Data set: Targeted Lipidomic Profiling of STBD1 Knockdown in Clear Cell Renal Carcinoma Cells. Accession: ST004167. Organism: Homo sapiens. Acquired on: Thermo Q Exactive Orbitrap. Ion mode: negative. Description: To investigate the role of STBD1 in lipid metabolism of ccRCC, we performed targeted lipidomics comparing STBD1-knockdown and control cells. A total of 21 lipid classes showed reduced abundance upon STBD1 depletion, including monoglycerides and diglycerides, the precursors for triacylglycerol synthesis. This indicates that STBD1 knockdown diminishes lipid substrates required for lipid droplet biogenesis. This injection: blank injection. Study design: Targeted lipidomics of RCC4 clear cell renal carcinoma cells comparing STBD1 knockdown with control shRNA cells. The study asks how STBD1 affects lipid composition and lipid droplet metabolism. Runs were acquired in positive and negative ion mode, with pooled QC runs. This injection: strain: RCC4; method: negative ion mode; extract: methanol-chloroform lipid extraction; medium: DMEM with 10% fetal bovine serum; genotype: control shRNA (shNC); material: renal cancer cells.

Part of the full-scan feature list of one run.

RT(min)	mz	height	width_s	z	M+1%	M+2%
13.92	579.8405	1.2e4	26	-	-	-
13.92	325.9070	9.6e3	26	-	-	-
13.95	248.9840	3.4e4	56	-	-	-
13.97	737.6424	1.1e5	6	-	-	-
13.97	834.6297	9.8e4	6	-	-	-
13.97	754.5728	4.2e4	6	-	-	-
13.97	600.8546	1.0e4	15	-	-	-
14.00	854.6642	4.8e4	13	1	64	-
14.03	714.8444	6.7e4	206	-	-	-
14.03	916.7015	6.1e4	20	-	-	-
14.03	604.8725	3.9e4	88	-	-	-
14.03	673.4819	3.7e4	16	-	-	-
14.03	667.5139	3.2e4	202	-	-	-
14.03	708.8282	3.1e4	49	-	-	-
14.03	776.8153	2.7e4	70	-	-	-
14.03	205.8393	2.7e4	13	-	-	-
14.03	269.1761	2.7e4	15	-	-	-
14.03	212.0924	1.4e4	15	-	-	-
14.05	773.4951	8.9e4	8	-	-	-
14.05	678.6414	7.9e4	6	-	-	-
14.05	724.8733	6.7e4	166	-	-	-
14.05	473.2830	6.3e4	8	-	-	-
14.05	580.8665	5.9e4	18	-	-	-
14.05	718.8556	5.4e4	15	-	-	-
14.05	668.6121	5.2e4	6	-	-	-
14.05	1011.7637	5.1e4	8	1	34	-
14.05	733.6462	4.8e4	6	-	-	-
14.05	504.8652	4.6e4	104	-	-	-
14.05	1032.6112	4.5e4	10	-	-	-
14.05	471.3334	3.9e4	8	-	-	-
14.05	776.5427	3.7e4	7	-	-	-
14.05	648.8546	3.6e4	20	-	-	-
14.05	1100.6012	3.4e4	11	-	-	-
14.05	672.8603	2.9e4	15	-	-	-
14.05	1168.5856	2.9e4	10	-	-	-
14.05	954.5950	2.8e4	8	-	-	-
14.05	844.8020	2.8e4	15	-	-	-
14.05	458.8679	2.7e4	10	-	-	-
14.05	215.1651	2.5e4	44	-	-	-
14.05	279.8569	2.4e4	202	-	-	-
